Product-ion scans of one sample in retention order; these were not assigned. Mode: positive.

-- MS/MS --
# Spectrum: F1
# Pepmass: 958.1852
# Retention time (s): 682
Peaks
117.0908 | 66;
157.1017 | 63;
175.1323 | 74;
177.1194 | 47;
186.1272 | 98;
233.1746 | 68;
273.1881 | 55;
313.2034 | 74;
389.2519 | 78;
447.2898 | 100;
505.3376 | 86;
563.3728 | 49;
621.4142 | 71;
679.4630 | 94;
680.4642 | 46;
737.4968 | 100;
795.5397 | 66;
796.5405 | 56

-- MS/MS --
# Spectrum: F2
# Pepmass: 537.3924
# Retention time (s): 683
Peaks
167.0100 | 3;
176.9828 | 2;
201.0689 | 2;
239.1429 | 2;
267.0651 | 3;
279.0963 | 3;
321.2469 | 2;
323.7241 | 2;
325.2195 | 3;
327.2285 | 4;
337.8040 | 3;
364.1078 | 3;
369.2049 | 2;
471.4051 | 2;
520.3452 | 2;
531.8113 | 3;
535.3235 | 10;
537.3918 | 100

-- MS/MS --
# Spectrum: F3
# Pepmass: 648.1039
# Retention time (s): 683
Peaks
313.1885 | 7;
331.2054 | 7;
351.2230 | 8;
351.7307 | 5;
380.2389 | 6;
389.2499 | 8;
409.2632 | 9;
438.7876 | 6;
447.2907 | 14;
467.3098 | 9;
467.8117 | 6;
496.3285 | 9;
505.3283 | 11;
525.3503 | 7;
564.3723 | 6;
621.4095 | 9;
645.4896 | 6;
648.1053 | 100

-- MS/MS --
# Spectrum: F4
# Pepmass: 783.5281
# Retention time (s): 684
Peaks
95.0882 | 12;
113.1024 | 13;
117.0914 | 12;
173.1539 | 16;
195.0017 | 81;
233.1784 | 16;
380.2354 | 14;
389.2513 | 18;
447.2917 | 18;
496.3296 | 26;
505.3469 | 13;
525.3409 | 19;
545.3636 | 12;
583.8904 | 18;
590.5253 | 18;
612.4040 | 14;
780.4922 | 12;
783.5313 | 100

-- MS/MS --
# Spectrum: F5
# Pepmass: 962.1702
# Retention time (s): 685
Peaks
115.0781 | 5;
117.0909 | 4;
157.1024 | 5;
157.1219 | 5;
255.1528 | 3;
447.2947 | 3;
563.3814 | 8;
679.4601 | 5;
737.4980 | 3;
795.5514 | 6;
796.5418 | 3;
853.5800 | 4;
911.6181 | 4;
952.4612 | 4;
960.4387 | 4;
960.6632 | 100;
962.1671 | 35

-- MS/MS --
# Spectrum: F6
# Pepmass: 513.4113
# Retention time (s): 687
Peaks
133.0999 | 13;
161.0607 | 12;
193.8766 | 13;
221.0730 | 11;
256.2644 | 30;
257.2654 | 12;
283.2608 | 15;
284.2650 | 13;
296.1829 | 12;
304.9391 | 11;
317.8960 | 12;
319.7991 | 14;
343.2205 | 16;
345.2387 | 12;
424.2220 | 11;
469.3672 | 12;
510.4716 | 12;
513.4111 | 100

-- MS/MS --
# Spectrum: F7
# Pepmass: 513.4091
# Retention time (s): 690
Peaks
88.0814 | 15;
95.0570 | 9;
97.0754 | 11;
130.1625 | 12;
149.0291 | 9;
158.1226 | 10;
197.1336 | 9;
199.0975 | 9;
206.0457 | 10;
256.2684 | 19;
283.2611 | 24;
284.2668 | 28;
351.2585 | 9;
375.2475 | 12;
379.2743 | 9;
469.3285 | 9;
511.2527 | 9;
513.4070 | 100

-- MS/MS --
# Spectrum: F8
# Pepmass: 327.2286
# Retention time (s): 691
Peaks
115.9631 | 23;
116.9741 | 13;
192.8738 | 10;
204.8576 | 12;
210.8801 | 21;
215.8880 | 21;
216.8888 | 12;
222.8613 | 11;
230.8640 | 15;
233.9005 | 22;
243.8823 | 24;
245.0365 | 10;
245.8836 | 11;
251.9084 | 10;
261.8892 | 11;
263.8871 | 11;
325.2150 | 19;
327.2288 | 100

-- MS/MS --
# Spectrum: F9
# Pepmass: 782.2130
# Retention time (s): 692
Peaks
117.0900 | 25;
176.9959 | 17;
195.0029 | 100;
255.1588 | 19;
380.2450 | 24;
409.2662 | 37;
438.2835 | 17;
447.2932 | 17;
467.3022 | 20;
495.3227 | 19;
496.3242 | 17;
496.8286 | 16;
497.3395 | 17;
506.3432 | 18;
525.3483 | 25;
554.3715 | 16;
583.8873 | 16;
589.5161 | 23

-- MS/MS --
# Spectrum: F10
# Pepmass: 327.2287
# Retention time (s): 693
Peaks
115.9623 | 14;
192.8742 | 12;
194.8723 | 9;
202.8644 | 24;
210.8863 | 14;
215.8897 | 26;
217.8843 | 12;
220.8725 | 17;
230.8609 | 22;
232.8645 | 16;
233.9007 | 36;
235.8955 | 15;
238.8756 | 11;
243.8894 | 15;
245.8822 | 19;
256.8843 | 10;
325.2103 | 11;
327.2277 | 100

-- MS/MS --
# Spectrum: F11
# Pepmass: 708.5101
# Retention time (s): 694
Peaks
439.2033 | 10;
440.2067 | 4;
495.2643 | 76;
496.2689 | 17;
497.2711 | 7;
551.3264 | 100;
552.3298 | 27;
553.3351 | 6;
607.3878 | 91;
608.3923 | 33;
609.3967 | 9;
663.4534 | 81;
664.4547 | 31;
665.4531 | 12;
708.5033 | 5

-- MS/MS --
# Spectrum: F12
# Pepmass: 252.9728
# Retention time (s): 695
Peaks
97.9529 | 9;
99.0636 | 10;
99.9479 | 10;
115.9632 | 100;
116.9744 | 19;
117.9597 | 79;
119.9552 | 20;
120.0879 | 8;
125.0679 | 8;
126.9690 | 18;
133.9730 | 10;
147.9586 | 13;
152.9886 | 8;
186.0905 | 10;
212.2405 | 9;
225.1524 | 9;
237.1153 | 9;
238.1224 | 11

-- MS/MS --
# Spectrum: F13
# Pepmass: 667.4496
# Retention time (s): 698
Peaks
117.0921 | 12;
235.9718 | 8;
255.1552 | 9;
342.7204 | 14;
380.2399 | 18;
381.2304 | 8;
389.2422 | 24;
390.2486 | 12;
409.7686 | 19;
496.3277 | 13;
496.8229 | 9;
503.3228 | 9;
505.3336 | 13;
537.4822 | 8;
563.3896 | 8;
621.4152 | 18;
623.4264 | 9;
667.4507 | 100

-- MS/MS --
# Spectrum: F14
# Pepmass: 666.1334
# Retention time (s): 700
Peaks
117.0905 | 100;
157.1033 | 59;
175.1314 | 50;
313.1977 | 63;
331.2079 | 56;
371.2344 | 59;
409.2663 | 44;
409.7678 | 81;
438.2823 | 89;
447.2914 | 92;
466.3127 | 45;
467.3067 | 74;
496.3181 | 76;
505.3265 | 100;
525.8528 | 47;
526.3408 | 44;
554.8578 | 46;
563.3702 | 75

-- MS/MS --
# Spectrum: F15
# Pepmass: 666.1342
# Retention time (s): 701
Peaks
117.0897 | 35;
215.1459 | 60;
351.2227 | 71;
351.7225 | 39;
380.2450 | 100;
389.2479 | 78;
409.2606 | 58;
409.7594 | 36;
438.2864 | 56;
438.7939 | 41;
447.2939 | 100;
448.3142 | 39;
496.3239 | 38;
497.3262 | 38;
505.3301 | 60;
554.8710 | 39;
563.3705 | 97;
621.4246 | 79

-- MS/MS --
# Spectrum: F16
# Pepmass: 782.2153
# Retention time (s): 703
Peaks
117.0893 | 47;
175.1279 | 24;
186.1237 | 26;
195.0031 | 100;
198.9724 | 22;
409.2645 | 29;
438.2822 | 21;
438.7852 | 20;
447.2993 | 22;
496.3283 | 23;
505.3288 | 22;
525.3480 | 42;
525.8509 | 22;
554.3639 | 22;
583.3856 | 25;
737.5095 | 24;
738.5001 | 22;
779.4706 | 27

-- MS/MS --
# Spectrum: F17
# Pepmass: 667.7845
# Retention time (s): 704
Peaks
117.0897 | 9;
175.1328 | 6;
186.1226 | 8;
331.2067 | 8;
380.2420 | 9;
380.7450 | 8;
409.2600 | 14;
438.2842 | 18;
447.2899 | 12;
448.2939 | 7;
467.3092 | 10;
467.8140 | 9;
505.3227 | 10;
505.3321 | 6;
506.3320 | 6;
563.3702 | 12;
621.4163 | 7;
667.7867 | 100

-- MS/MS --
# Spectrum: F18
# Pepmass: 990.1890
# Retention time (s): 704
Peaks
99.0809 | 10;
115.0750 | 6;
117.0896 | 11;
157.0994 | 8;
175.1345 | 8;
186.1207 | 6;
273.1842 | 9;
505.3371 | 9;
563.3751 | 7;
621.4176 | 7;
679.4575 | 16;
737.5017 | 15;
738.5137 | 7;
795.5434 | 13;
853.5932 | 8;
969.6562 | 7;
970.6680 | 5;
990.1787 | 100

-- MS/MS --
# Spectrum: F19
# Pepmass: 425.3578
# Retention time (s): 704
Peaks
115.9677 | 13;
116.9696 | 15;
118.9694 | 18;
156.9774 | 15;
160.9930 | 22;
167.0362 | 18;
169.0004 | 16;
170.9976 | 18;
172.9890 | 19;
174.9905 | 34;
184.9824 | 31;
185.0071 | 45;
189.0045 | 25;
201.0017 | 14;
217.0495 | 15;
359.2083 | 14;
360.2161 | 13;
425.3567 | 100

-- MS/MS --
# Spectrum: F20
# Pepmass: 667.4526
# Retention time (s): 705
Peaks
117.0889 | 8;
175.1335 | 7;
313.2009 | 9;
371.2358 | 5;
380.2387 | 5;
389.2507 | 10;
409.2627 | 8;
437.2847 | 5;
438.2809 | 9;
438.7856 | 6;
447.2924 | 10;
495.3140 | 6;
496.3311 | 6;
505.3353 | 12;
563.3723 | 7;
612.4090 | 5;
621.4165 | 6;
667.4506 | 100

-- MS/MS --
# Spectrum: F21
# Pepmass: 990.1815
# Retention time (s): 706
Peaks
98.0728 | 5;
117.0908 | 12;
175.1341 | 6;
302.2084 | 6;
313.1996 | 4;
331.2223 | 6;
447.2918 | 10;
505.3297 | 9;
621.4135 | 10;
622.4163 | 7;
735.4867 | 5;
737.4951 | 5;
738.4852 | 8;
795.5381 | 12;
854.5880 | 5;
968.3959 | 4;
969.6788 | 8;
990.1819 | 100

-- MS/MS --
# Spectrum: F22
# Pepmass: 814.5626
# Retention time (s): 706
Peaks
115.1118 | 17;
173.1538 | 13;
183.0981 | 7;
211.0085 | 8;
214.1521 | 8;
228.8929 | 6;
243.1777 | 8;
321.1895 | 6;
348.0472 | 6;
372.2540 | 7;
389.3196 | 6;
403.0121 | 7;
438.2263 | 7;
449.2593 | 9;
535.1943 | 7;
669.1269 | 10;
778.6228 | 8;
814.5655 | 100

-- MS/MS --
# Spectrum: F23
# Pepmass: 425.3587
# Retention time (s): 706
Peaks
98.9750 | 14;
116.9673 | 16;
116.9837 | 20;
118.9762 | 14;
129.1022 | 15;
158.9974 | 26;
172.9915 | 18;
173.0112 | 21;
175.0037 | 21;
185.0123 | 35;
187.0066 | 20;
191.0181 | 29;
197.0625 | 17;
199.0280 | 25;
201.0236 | 18;
237.1180 | 15;
359.2085 | 16;
425.3577 | 100

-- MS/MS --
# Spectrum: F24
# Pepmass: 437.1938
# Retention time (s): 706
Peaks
90.9772 | 16;
115.0704 | 11;
149.0291 | 13;
159.0011 | 12;
161.9978 | 14;
172.9904 | 11;
173.0089 | 20;
188.9511 | 11;
199.0248 | 16;
200.9644 | 11;
201.0405 | 20;
210.1489 | 11;
213.0722 | 13;
215.0731 | 12;
324.1781 | 12;
354.2490 | 13;
380.2039 | 15;
437.1914 | 100

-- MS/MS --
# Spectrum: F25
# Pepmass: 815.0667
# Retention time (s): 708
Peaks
90.9796 | 7;
95.0861 | 7;
101.0978 | 9;
115.1101 | 8;
116.1146 | 9;
132.0973 | 7;
157.1219 | 7;
173.1538 | 7;
202.0960 | 7;
214.1588 | 7;
329.1611 | 9;
373.2365 | 7;
401.1309 | 7;
460.2548 | 11;
523.4835 | 7;
628.3712 | 7;
667.7880 | 7;
815.0652 | 100

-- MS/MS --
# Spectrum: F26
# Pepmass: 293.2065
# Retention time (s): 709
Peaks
115.9639 | 100;
116.9732 | 8;
116.9953 | 8;
117.9595 | 84;
117.9789 | 12;
119.9539 | 13;
126.9667 | 29;
133.9766 | 15;
137.0780 | 9;
181.0863 | 8;
210.0999 | 8;
211.9460 | 13;
226.8854 | 8;
229.9563 | 17;
234.8981 | 10;
247.9627 | 9;
264.0975 | 9;
273.0685 | 8

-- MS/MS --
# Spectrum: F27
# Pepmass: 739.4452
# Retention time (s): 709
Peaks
191.1020 | 9;
198.9756 | 100;
199.9789 | 10;
214.1616 | 10;
223.2058 | 11;
276.9880 | 9;
365.1359 | 9;
397.2190 | 8;
408.2443 | 9;
437.1868 | 14;
475.2377 | 16;
497.2191 | 10;
523.4729 | 22;
524.4757 | 14;
551.3239 | 9;
666.0966 | 10;
668.1194 | 9;
739.4435 | 68

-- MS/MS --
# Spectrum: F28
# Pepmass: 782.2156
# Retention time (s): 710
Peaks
117.0915 | 18;
195.0027 | 100;
198.9742 | 12;
389.2511 | 16;
409.2660 | 13;
438.2837 | 12;
438.7799 | 15;
447.2874 | 15;
467.3001 | 13;
467.8127 | 17;
496.3260 | 11;
496.8342 | 12;
525.3445 | 23;
526.3474 | 15;
554.3666 | 13;
661.4534 | 11;
779.4792 | 28;
780.4814 | 13

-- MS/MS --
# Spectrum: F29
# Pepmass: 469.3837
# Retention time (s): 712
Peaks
115.9806 | 10;
169.0402 | 10;
180.9875 | 11;
185.0162 | 9;
186.0132 | 9;
187.0053 | 13;
189.0124 | 9;
189.0905 | 12;
195.0646 | 11;
217.0395 | 13;
235.1055 | 10;
245.1525 | 9;
287.2205 | 10;
330.2005 | 10;
339.1869 | 14;
341.1826 | 13;
357.1934 | 13;
469.3845 | 100

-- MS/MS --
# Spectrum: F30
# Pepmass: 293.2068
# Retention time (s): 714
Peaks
113.8943 | 7;
115.9635 | 100;
117.9604 | 63;
119.9555 | 19;
133.9742 | 20;
159.0813 | 7;
163.1509 | 7;
172.0930 | 10;
185.9677 | 7;
187.0406 | 11;
211.9435 | 13;
213.9369 | 8;
221.1023 | 8;
226.8644 | 8;
229.9543 | 26;
254.1311 | 10;
276.1451 | 7;
291.2261 | 7

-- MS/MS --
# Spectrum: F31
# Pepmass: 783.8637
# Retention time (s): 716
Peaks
195.0022 | 100;
215.1459 | 10;
400.2573 | 13;
409.7678 | 12;
438.2794 | 16;
438.3161 | 12;
447.2924 | 11;
467.2962 | 16;
467.8014 | 22;
496.3263 | 16;
525.3290 | 11;
525.8434 | 15;
583.3802 | 13;
589.5255 | 20;
679.4595 | 10;
737.5081 | 13;
780.5062 | 11;
783.8633 | 52

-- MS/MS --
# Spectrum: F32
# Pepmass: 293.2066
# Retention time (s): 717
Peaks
90.1190 | 10;
94.9466 | 9;
99.9498 | 11;
115.9651 | 87;
116.9650 | 17;
117.9595 | 100;
119.9550 | 17;
127.9518 | 9;
133.9753 | 21;
135.9701 | 9;
137.0617 | 10;
137.1012 | 8;
216.8754 | 9;
222.1172 | 9;
229.9556 | 24;
237.1640 | 10;
247.9691 | 9;
278.1404 | 9

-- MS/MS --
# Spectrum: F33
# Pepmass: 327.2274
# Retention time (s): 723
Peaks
115.9651 | 10;
126.9677 | 9;
133.9725 | 11;
192.8745 | 11;
210.8810 | 14;
212.8796 | 17;
215.8888 | 17;
217.8839 | 12;
230.8627 | 9;
233.8998 | 27;
234.9022 | 11;
235.8916 | 8;
238.8769 | 18;
243.8803 | 12;
245.8784 | 8;
261.8935 | 9;
325.2096 | 12;
327.2272 | 100

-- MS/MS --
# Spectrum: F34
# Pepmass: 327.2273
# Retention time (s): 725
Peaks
115.9665 | 11;
116.9732 | 16;
128.9582 | 9;
185.8787 | 9;
192.8731 | 16;
202.8662 | 16;
210.8805 | 11;
215.8886 | 17;
217.9078 | 10;
220.8653 | 12;
222.8644 | 9;
228.8935 | 16;
233.8995 | 36;
235.8927 | 15;
238.8761 | 13;
243.8844 | 19;
262.8929 | 13;
327.2272 | 100

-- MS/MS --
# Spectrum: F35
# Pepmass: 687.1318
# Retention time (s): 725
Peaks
186.1234 | 12;
273.1833 | 8;
313.2007 | 9;
381.2470 | 9;
389.2454 | 12;
390.2573 | 11;
438.2874 | 11;
447.2863 | 13;
496.3237 | 11;
496.8282 | 13;
505.3368 | 11;
554.3656 | 10;
564.3799 | 8;
603.4238 | 8;
680.4567 | 7;
681.4659 | 11;
685.4330 | 30;
687.1323 | 100

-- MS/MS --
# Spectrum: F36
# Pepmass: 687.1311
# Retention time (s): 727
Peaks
157.1155 | 12;
175.1291 | 10;
342.2105 | 11;
389.2455 | 11;
408.7549 | 11;
409.2616 | 12;
438.2893 | 18;
447.2870 | 11;
448.2921 | 21;
467.3112 | 11;
467.8101 | 10;
505.3378 | 13;
525.3423 | 12;
525.8643 | 10;
563.3668 | 11;
621.4271 | 12;
685.4346 | 37;
687.1327 | 100

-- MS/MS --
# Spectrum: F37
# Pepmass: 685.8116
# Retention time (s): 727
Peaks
186.1190 | 61;
233.1760 | 44;
313.1996 | 42;
380.2396 | 70;
380.7464 | 42;
389.2518 | 44;
409.7696 | 48;
438.2961 | 54;
438.7697 | 43;
447.2943 | 100;
468.2989 | 43;
468.3319 | 47;
505.3337 | 63;
553.8625 | 56;
563.3716 | 70;
583.3842 | 44;
611.4106 | 63;
612.4071 | 42

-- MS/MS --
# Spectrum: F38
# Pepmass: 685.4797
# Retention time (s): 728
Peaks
108.0871 | 47;
117.0915 | 40;
186.1233 | 77;
273.1879 | 40;
351.2294 | 41;
380.2415 | 50;
389.2457 | 100;
409.2655 | 52;
410.2614 | 48;
438.2825 | 52;
467.3029 | 58;
505.3291 | 100;
525.3444 | 45;
526.3502 | 42;
561.3488 | 43;
563.3832 | 77;
621.4122 | 63;
679.4474 | 46

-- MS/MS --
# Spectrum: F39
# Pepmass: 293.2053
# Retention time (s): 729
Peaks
108.0897 | 13;
115.9639 | 100;
116.9594 | 10;
117.9595 | 84;
119.9521 | 16;
128.9709 | 10;
133.9730 | 25;
135.9676 | 13;
149.0652 | 11;
150.1016 | 10;
159.1162 | 10;
185.0908 | 10;
191.0908 | 9;
211.9450 | 16;
212.8369 | 9;
229.9561 | 17;
247.9743 | 12;
275.1645 | 10

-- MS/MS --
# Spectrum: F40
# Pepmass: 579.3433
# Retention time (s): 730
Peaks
116.0703 | 14;
118.9598 | 11;
119.0855 | 11;
181.0513 | 11;
246.1084 | 10;
246.1333 | 11;
278.3492 | 10;
301.2217 | 12;
307.1185 | 11;
327.2210 | 15;
330.0879 | 12;
342.2162 | 9;
351.1313 | 12;
373.0592 | 10;
378.2021 | 9;
388.1824 | 12;
535.0646 | 10;
579.3465 | 100

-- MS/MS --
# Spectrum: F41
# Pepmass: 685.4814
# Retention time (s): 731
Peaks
175.1308 | 41;
186.1217 | 37;
331.2058 | 42;
351.2232 | 66;
371.2371 | 44;
389.2498 | 64;
400.7608 | 37;
409.2670 | 100;
447.2880 | 76;
448.2996 | 58;
467.8048 | 61;
487.3247 | 41;
496.3336 | 41;
505.3331 | 79;
563.3747 | 57;
583.3843 | 42;
679.4537 | 58;
682.4227 | 37

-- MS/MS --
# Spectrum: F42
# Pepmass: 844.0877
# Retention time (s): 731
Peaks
115.1150 | 8;
173.1559 | 8;
198.9656 | 8;
214.1468 | 8;
228.1744 | 7;
233.1130 | 7;
272.2018 | 8;
369.2223 | 8;
430.2729 | 9;
564.3811 | 8;
612.9006 | 8;
681.7825 | 7;
839.9410 | 8;
841.5764 | 20;
841.9040 | 24;
842.2442 | 21;
842.5564 | 12;
844.0858 | 100

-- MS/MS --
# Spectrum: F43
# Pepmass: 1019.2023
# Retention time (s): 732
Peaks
99.0785 | 10;
116.0789 | 8;
117.0904 | 13;
186.1205 | 27;
505.3350 | 11;
563.3719 | 18;
621.4213 | 9;
622.4139 | 8;
679.4431 | 8;
737.5013 | 8;
795.5502 | 9;
855.5671 | 8;
894.6262 | 9;
911.6205 | 12;
970.6586 | 9;
1016.2478 | 8;
1016.7210 | 8;
1019.2036 | 100

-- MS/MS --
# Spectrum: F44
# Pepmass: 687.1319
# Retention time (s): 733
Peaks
117.0907 | 10;
313.1918 | 9;
342.2223 | 7;
371.2319 | 7;
380.2446 | 6;
380.7425 | 7;
409.2648 | 11;
438.2803 | 8;
447.2873 | 11;
467.3064 | 11;
496.3269 | 7;
505.3319 | 7;
563.3685 | 8;
583.3898 | 7;
621.4167 | 7;
679.4534 | 6;
685.4321 | 10;
687.1334 | 100

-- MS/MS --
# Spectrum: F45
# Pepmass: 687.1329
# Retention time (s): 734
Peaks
186.1241 | 7;
351.2254 | 7;
380.2456 | 10;
380.7426 | 8;
389.2513 | 16;
438.2845 | 18;
447.2913 | 6;
467.3029 | 11;
467.8110 | 7;
496.3281 | 7;
505.3302 | 8;
554.8705 | 7;
621.4139 | 11;
622.4034 | 7;
679.4525 | 7;
680.4706 | 6;
685.4370 | 13;
687.1332 | 100

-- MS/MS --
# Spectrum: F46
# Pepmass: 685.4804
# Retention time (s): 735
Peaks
117.0930 | 47;
186.1241 | 31;
233.1730 | 35;
331.2041 | 32;
342.2191 | 32;
389.2490 | 61;
409.2675 | 60;
438.2799 | 69;
447.2926 | 100;
467.3049 | 45;
496.3177 | 44;
505.3318 | 57;
506.3377 | 34;
525.3447 | 50;
563.3731 | 73;
564.3669 | 40;
621.4164 | 65;
679.4611 | 59

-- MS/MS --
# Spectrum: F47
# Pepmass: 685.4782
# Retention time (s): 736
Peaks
117.0931 | 53;
175.1323 | 52;
342.2098 | 60;
351.2264 | 100;
380.2471 | 48;
389.2435 | 61;
409.2644 | 94;
438.2781 | 77;
447.2941 | 84;
467.3044 | 65;
467.8107 | 61;
496.8237 | 64;
505.3281 | 67;
525.3435 | 62;
554.3625 | 62;
563.3809 | 60;
621.4141 | 83;
679.4575 | 74

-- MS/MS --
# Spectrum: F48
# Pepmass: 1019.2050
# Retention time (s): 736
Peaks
87.0471 | 9;
99.0809 | 23;
117.0877 | 13;
157.1233 | 16;
193.1377 | 8;
244.1692 | 9;
371.2401 | 9;
389.2485 | 14;
430.2933 | 8;
505.3499 | 11;
621.4118 | 10;
680.4603 | 13;
737.4979 | 15;
738.5059 | 9;
795.5416 | 19;
835.5854 | 8;
1016.7294 | 10;
1019.2095 | 100

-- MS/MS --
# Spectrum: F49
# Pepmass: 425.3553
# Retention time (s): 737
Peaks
143.0146 | 12;
146.9854 | 9;
156.9807 | 11;
158.9944 | 17;
170.9967 | 17;
174.9887 | 19;
176.9998 | 19;
181.0500 | 10;
184.9875 | 13;
185.0053 | 13;
189.0068 | 27;
191.0495 | 10;
199.0297 | 20;
213.0362 | 13;
239.0538 | 9;
341.1990 | 12;
360.2156 | 13;
425.3586 | 100

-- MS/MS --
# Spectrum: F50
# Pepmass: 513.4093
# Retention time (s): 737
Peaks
92.9869 | 17;
107.9719 | 14;
181.0860 | 11;
218.0769 | 15;
233.0846 | 13;
233.1281 | 13;
249.0169 | 12;
256.2612 | 20;
268.9288 | 11;
283.2547 | 11;
307.9864 | 11;
327.2231 | 11;
328.2148 | 13;
331.1251 | 12;
343.2211 | 14;
428.0820 | 11;
469.1814 | 11;
513.4089 | 100

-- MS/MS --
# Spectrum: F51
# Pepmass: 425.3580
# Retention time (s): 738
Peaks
131.0005 | 14;
156.9762 | 15;
157.0259 | 15;
158.9908 | 17;
160.9897 | 15;
170.9922 | 21;
171.9962 | 22;
185.0123 | 21;
189.0054 | 15;
193.0171 | 15;
195.0651 | 13;
199.0272 | 19;
209.0773 | 16;
213.0420 | 21;
255.0895 | 16;
341.1937 | 14;
343.1931 | 13;
425.3607 | 100

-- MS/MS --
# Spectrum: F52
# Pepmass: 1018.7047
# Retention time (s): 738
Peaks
87.0452 | 9;
99.0835 | 9;
108.0814 | 8;
206.1390 | 9;
215.1444 | 17;
322.2159 | 8;
331.2010 | 12;
447.2944 | 10;
505.3173 | 10;
563.3649 | 13;
621.4164 | 21;
737.4970 | 13;
738.4939 | 11;
795.5528 | 9;
796.5354 | 10;
854.5822 | 16;
969.6699 | 9;
1018.7049 | 100

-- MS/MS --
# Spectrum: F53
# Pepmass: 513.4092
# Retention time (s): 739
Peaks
136.0533 | 11;
171.0460 | 10;
173.0824 | 11;
177.0854 | 11;
199.0721 | 11;
205.0820 | 12;
256.2605 | 26;
311.2974 | 11;
313.1708 | 10;
327.2308 | 13;
327.2805 | 11;
343.2093 | 19;
345.2192 | 13;
439.3289 | 16;
443.1577 | 11;
471.7964 | 10;
510.5913 | 11;
513.4094 | 100

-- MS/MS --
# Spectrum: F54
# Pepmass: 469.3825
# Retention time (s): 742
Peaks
126.9506 | 8;
126.9798 | 8;
155.0157 | 8;
162.0328 | 8;
171.9935 | 8;
174.9929 | 8;
190.9999 | 9;
193.0133 | 8;
200.9948 | 9;
202.0247 | 7;
235.0986 | 8;
295.1223 | 7;
301.2007 | 8;
336.1278 | 7;
341.1710 | 8;
381.1417 | 8;
440.7045 | 8;
469.3859 | 100

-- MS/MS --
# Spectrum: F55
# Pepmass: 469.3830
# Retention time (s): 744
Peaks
128.9899 | 10;
133.0879 | 9;
140.8783 | 10;
148.0062 | 10;
154.9958 | 9;
157.0143 | 12;
165.0934 | 10;
167.0453 | 9;
170.9921 | 16;
178.0467 | 9;
192.1608 | 10;
263.0834 | 9;
335.1700 | 10;
336.0949 | 9;
340.1726 | 9;
376.2597 | 10;
408.0463 | 9;
469.3819 | 100

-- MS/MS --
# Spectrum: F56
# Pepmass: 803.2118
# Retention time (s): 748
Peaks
186.1309 | 25;
198.9736 | 31;
260.9311 | 18;
371.2493 | 19;
380.2457 | 26;
389.2549 | 27;
409.2695 | 32;
447.2968 | 21;
467.2992 | 26;
467.8053 | 20;
525.3365 | 25;
554.3721 | 27;
569.2549 | 20;
583.8899 | 27;
679.4478 | 24;
795.5466 | 25;
800.4774 | 41;
803.2123 | 100

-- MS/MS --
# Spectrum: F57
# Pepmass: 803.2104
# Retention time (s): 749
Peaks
175.1306 | 25;
186.1216 | 26;
215.1455 | 22;
342.2010 | 23;
351.2354 | 23;
401.2532 | 23;
409.7581 | 26;
438.2758 | 35;
439.2924 | 34;
468.0432 | 22;
554.3712 | 32;
582.8752 | 23;
720.0416 | 21;
737.4989 | 23;
750.1700 | 21;
799.4684 | 27;
800.4759 | 24;
803.2111 | 100

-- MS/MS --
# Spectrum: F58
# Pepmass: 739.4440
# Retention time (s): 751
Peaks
198.9733 | 100;
216.9862 | 14;
299.2549 | 23;
317.9941 | 13;
337.1677 | 14;
377.8927 | 16;
497.2305 | 18;
499.1620 | 13;
523.4717 | 20;
524.4686 | 20;
525.5480 | 13;
669.4236 | 13;
686.1434 | 16;
687.1412 | 25;
687.8053 | 21;
718.2186 | 13;
729.5132 | 14;
739.4425 | 57

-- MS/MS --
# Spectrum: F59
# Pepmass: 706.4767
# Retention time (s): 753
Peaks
165.0909 | 28;
186.1217 | 23;
215.1454 | 16;
233.1691 | 19;
313.7020 | 16;
342.2083 | 16;
389.2519 | 14;
409.2637 | 32;
409.7647 | 19;
438.2878 | 22;
496.3281 | 16;
506.3492 | 16;
563.3719 | 19;
583.3844 | 15;
621.4230 | 21;
663.4490 | 15;
679.4633 | 18;
706.4821 | 100

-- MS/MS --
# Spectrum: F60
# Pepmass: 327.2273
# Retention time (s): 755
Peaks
115.9642 | 23;
130.9983 | 14;
192.8728 | 16;
210.8826 | 16;
215.8864 | 29;
218.8808 | 11;
229.8989 | 13;
230.8690 | 19;
232.8580 | 14;
233.8999 | 15;
234.8977 | 13;
235.8932 | 25;
238.8787 | 10;
240.8778 | 12;
244.8812 | 17;
246.9041 | 11;
325.2147 | 18;
327.2285 | 100

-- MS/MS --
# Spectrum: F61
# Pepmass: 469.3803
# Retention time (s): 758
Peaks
124.0891 | 8;
134.0620 | 8;
151.0080 | 7;
158.9982 | 8;
175.9972 | 7;
213.0600 | 7;
248.0610 | 7;
267.7954 | 7;
287.1657 | 7;
313.1671 | 7;
335.1738 | 8;
337.1636 | 7;
339.1777 | 7;
343.2107 | 9;
360.2064 | 7;
377.2823 | 7;
467.2710 | 8;
469.3823 | 100

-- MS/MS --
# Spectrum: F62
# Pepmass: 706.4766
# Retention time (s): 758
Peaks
117.0886 | 8;
186.1266 | 12;
313.1978 | 9;
380.2393 | 7;
408.7541 | 7;
409.2551 | 6;
410.2619 | 6;
429.2771 | 9;
438.2789 | 18;
448.3000 | 7;
467.3063 | 9;
505.3293 | 6;
506.3330 | 12;
525.3423 | 9;
554.8655 | 7;
563.3752 | 6;
679.4660 | 8;
706.4801 | 100

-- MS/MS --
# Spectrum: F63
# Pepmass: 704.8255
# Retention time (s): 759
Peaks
117.0900 | 70;
186.1215 | 100;
313.1926 | 53;
380.2386 | 63;
380.7411 | 51;
389.2496 | 60;
409.2653 | 82;
409.7644 | 43;
438.7829 | 77;
447.2912 | 69;
467.3096 | 56;
467.8064 | 43;
505.3397 | 48;
554.3649 | 45;
612.4175 | 48;
621.4146 | 61;
622.4075 | 53;
679.4465 | 76

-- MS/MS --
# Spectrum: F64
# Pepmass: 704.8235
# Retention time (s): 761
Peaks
117.0882 | 66;
157.1243 | 65;
186.1278 | 76;
351.7235 | 51;
380.2429 | 72;
389.2460 | 86;
409.2607 | 66;
438.2851 | 63;
447.2910 | 88;
448.2932 | 57;
467.3058 | 91;
467.8078 | 56;
496.3248 | 100;
496.8300 | 78;
505.3340 | 84;
563.3732 | 76;
564.3811 | 52;
679.4559 | 63

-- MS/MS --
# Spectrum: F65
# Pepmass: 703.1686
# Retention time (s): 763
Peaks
117.0920 | 88;
175.1322 | 88;
186.1240 | 36;
244.1588 | 38;
351.2218 | 53;
380.2461 | 77;
389.2483 | 79;
409.2708 | 40;
438.2854 | 57;
447.2877 | 91;
467.3049 | 100;
496.3239 | 55;
505.3279 | 48;
525.3495 | 68;
525.8431 | 42;
621.4139 | 59;
679.4587 | 45;
680.4494 | 42

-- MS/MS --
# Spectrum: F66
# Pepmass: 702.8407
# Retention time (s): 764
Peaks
117.0916 | 92;
157.1051 | 37;
215.1416 | 47;
351.2216 | 38;
371.2395 | 37;
380.2408 | 68;
389.2455 | 60;
409.2655 | 100;
410.2635 | 35;
438.2884 | 69;
447.2877 | 69;
467.3039 | 52;
467.8049 | 36;
496.8302 | 38;
524.3315 | 37;
563.3729 | 48;
621.4179 | 40;
679.4517 | 58

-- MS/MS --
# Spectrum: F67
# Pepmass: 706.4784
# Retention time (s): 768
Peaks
186.1205 | 5;
331.2115 | 5;
389.2506 | 7;
409.2636 | 10;
438.2880 | 11;
438.7812 | 5;
447.2867 | 7;
466.2987 | 5;
467.3033 | 7;
496.3230 | 7;
496.8264 | 5;
505.3300 | 6;
554.3687 | 6;
563.3839 | 5;
621.4071 | 9;
622.4129 | 6;
679.4505 | 9;
706.4796 | 100

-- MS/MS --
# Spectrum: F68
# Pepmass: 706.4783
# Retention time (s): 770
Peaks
117.0904 | 4;
157.1226 | 5;
186.1290 | 5;
313.1970 | 6;
380.2426 | 6;
409.2664 | 8;
438.2848 | 6;
438.7883 | 5;
447.2901 | 10;
467.3026 | 6;
496.3273 | 5;
505.3301 | 4;
525.3364 | 5;
563.3636 | 8;
583.8810 | 4;
621.4167 | 6;
679.4609 | 7;
706.4801 | 100

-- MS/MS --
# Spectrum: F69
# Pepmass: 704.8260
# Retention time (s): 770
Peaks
117.0899 | 79;
157.1003 | 46;
331.2082 | 35;
380.2428 | 63;
389.2499 | 58;
409.2689 | 72;
438.2851 | 44;
438.7879 | 100;
447.2873 | 76;
467.3048 | 64;
496.3213 | 51;
497.3160 | 46;
505.3330 | 49;
525.3529 | 57;
525.8484 | 37;
563.3775 | 57;
621.4180 | 42;
679.4573 | 48

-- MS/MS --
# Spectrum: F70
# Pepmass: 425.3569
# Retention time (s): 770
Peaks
121.1025 | 16;
141.9965 | 14;
155.0364 | 14;
156.9819 | 20;
167.0367 | 17;
170.9978 | 21;
174.9870 | 19;
175.0081 | 24;
181.0523 | 17;
185.0073 | 26;
201.0483 | 15;
213.0424 | 21;
238.1133 | 14;
239.0620 | 22;
269.0935 | 21;
339.1854 | 15;
341.1941 | 22;
425.3557 | 100

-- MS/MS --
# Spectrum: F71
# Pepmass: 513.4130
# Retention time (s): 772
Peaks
88.0718 | 9;
99.1147 | 8;
121.1309 | 7;
150.9860 | 8;
223.0745 | 7;
256.2597 | 14;
264.9632 | 8;
285.1180 | 7;
307.8083 | 7;
326.2057 | 7;
339.3424 | 8;
351.2278 | 7;
367.8061 | 8;
437.2437 | 8;
465.1790 | 8;
465.3205 | 7;
467.3256 | 7;
513.4091 | 100

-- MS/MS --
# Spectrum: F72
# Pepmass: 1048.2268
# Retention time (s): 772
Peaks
175.1280 | 12;
186.1224 | 23;
206.1336 | 13;
264.1905 | 15;
273.1631 | 11;
360.2519 | 13;
367.2612 | 12;
389.2362 | 12;
447.3073 | 12;
470.9588 | 10;
503.3183 | 10;
679.4637 | 21;
680.4561 | 12;
691.3753 | 10;
707.1438 | 13;
737.5107 | 12;
738.5356 | 15;
1048.2329 | 100

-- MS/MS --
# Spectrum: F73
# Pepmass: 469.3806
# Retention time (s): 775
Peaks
90.9794 | 17;
140.0727 | 11;
150.0666 | 11;
155.0405 | 11;
164.9683 | 11;
189.1501 | 12;
199.0252 | 11;
204.0044 | 12;
205.0534 | 11;
209.0778 | 11;
247.1164 | 11;
266.0839 | 10;
330.3079 | 11;
341.1705 | 18;
343.2216 | 12;
461.4141 | 11;
467.2409 | 10;
469.3802 | 100

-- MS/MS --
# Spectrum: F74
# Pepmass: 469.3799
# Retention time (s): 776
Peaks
112.9899 | 12;
138.0007 | 10;
156.9844 | 11;
157.0103 | 10;
157.0292 | 10;
172.9881 | 13;
174.9833 | 12;
183.1513 | 12;
189.0059 | 14;
191.0027 | 11;
209.0863 | 12;
239.1081 | 12;
283.1578 | 11;
284.8293 | 10;
338.2118 | 12;
339.1847 | 11;
401.1932 | 11;
469.3806 | 100

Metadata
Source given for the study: environmental samples
Instrument: maXis
Preparation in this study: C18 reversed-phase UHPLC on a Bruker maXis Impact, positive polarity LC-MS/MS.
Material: bacterial isolate
Setting: cave
Data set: Cave Bacteria Metabolic Profiling
Tags: Cave Bacteria
Repository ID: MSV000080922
